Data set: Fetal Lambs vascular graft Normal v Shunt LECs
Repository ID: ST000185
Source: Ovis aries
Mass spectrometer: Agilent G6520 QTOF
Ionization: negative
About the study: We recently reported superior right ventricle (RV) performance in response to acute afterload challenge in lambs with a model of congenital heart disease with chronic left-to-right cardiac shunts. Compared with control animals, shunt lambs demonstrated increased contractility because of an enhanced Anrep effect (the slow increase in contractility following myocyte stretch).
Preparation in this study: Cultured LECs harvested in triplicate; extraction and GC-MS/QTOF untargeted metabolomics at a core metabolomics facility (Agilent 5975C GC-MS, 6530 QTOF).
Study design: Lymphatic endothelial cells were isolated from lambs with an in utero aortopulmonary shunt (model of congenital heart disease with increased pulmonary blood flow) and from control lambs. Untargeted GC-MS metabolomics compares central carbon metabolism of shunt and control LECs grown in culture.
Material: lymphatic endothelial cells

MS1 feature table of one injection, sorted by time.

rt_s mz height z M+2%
909 313.946 5.4e2 - -
909 201.038 5.1e2 - -
910 307.093 1.3e3 - -
910 233.057 7.9e2 - -
910 380.992 5.7e2 - -
910 177.049 5.2e2 - -
910 171.112 4.3e2 - -
911 196.918 6.1e2 - -
912 171.149 1.9e3 - -
912 198.965 8.4e2 - -
912 129.064 5.8e2 - -
912 119.030 5.1e2 - -
914 158.136 7.8e2 - -
915 115.084 1.3e3 - -
917 115.047 6.1e2 - -
917 330.998 5.9e2 - -
918 122.978 1.2e3 - -
919 310.917 1.3e3 1 -
920 138.031 8.7e2 - -
921 116.082 8.9e2 - -
923 258.937 1.3e3 - -
923 233.940 8.0e2 - -
923 152.046 7.7e2 - -
923 119.036 7.4e2 - -
923 241.234 6.7e2 - -
924 143.116 1.9e3 - -
924 129.100 1.8e3 - -
924 336.916 8.8e2 - -
924 388.989 6.4e2 - -
924 208.079 5.6e2 - -
924 117.010 4.2e2 - -
924 416.292 4.2e2 - -
926 433.314 1.4e3 - -
926 256.249 1.1e3 - -
926 280.996 5.8e2 - -
926 201.036 5.5e2 - -
927 286.925 1.3e3 - -
927 274.895 7.7e2 - -
928 134.977 4.4e2 - -
929 350.877 7.2e2 - -
929 370.886 7.0e2 - -
930 234.935 8.8e2 - -
930 196.915 6.7e2 - -
930 171.112 5.2e2 - -
931 433.320 1.2e3 - -
931 199.182 1.2e3 - -
931 293.903 7.2e2 - -
931 185.165 6.2e2 - -
931 434.317 6.2e2 - -
931 338.988 4.8e2 - -
932 265.163 1.5e3 - -
932 138.026 7.5e2 - -
932 307.093 4.2e2 - -
933 309.116 1.8e3 - -
933 188.953 8.3e2 - -
933 416.287 6.3e2 - -
934 174.966 1.5e3 - -
934 257.937 4.7e2 - -
934 281.003 4.5e2 - -
934 173.088 4.2e2 - -
934 354.869 4.1e2 - -
935 272.897 1.9e3 - -
935 227.214 1.2e3 - -
935 234.938 9.8e2 - -
935 152.046 6.3e2 - -
935 213.197 4.9e2 - -
936 141.026 7.1e2 - -
937 155.957 1.5e3 - -
937 433.316 1.2e3 - -
937 325.185 6.0e2 - -
938 135.979 6.3e2 - -
939 116.938 1.1e3 - -
939 294.902 7.0e2 - -
939 230.999 4.6e2 - -
942 407.298 6.3e2 - -
943 199.184 1.0e3 - -
943 449.317 5.7e2 - -
944 233.936 1.1e3 - -
945 122.976 1.3e3 - -
945 116.968 1.1e3 - -
945 119.027 8.0e2 - -
947 171.150 1.5e3 - -
947 176.061 8.5e2 - -
947 122.040 8.0e2 - -
947 223.041 6.8e2 - -
947 77.047 4.6e2 - -
948 258.939 1.3e3 - -
948 581.399 5.2e2 - -
949 116.080 1.1e3 - -
949 176.936 7.6e2 - -
951 111.019 1.4e3 - -
952 239.001 5.5e2 - -
954 176.989 5.0e2 - -
955 143.117 1.7e3 - -
956 171.149 1.6e3 - -
956 122.976 1.1e3 - -
956 99.016 6.8e2 - -
957 572.107 1.4e3 - -
957 155.956 6.7e2 - -
957 173.967 6.3e2 - -
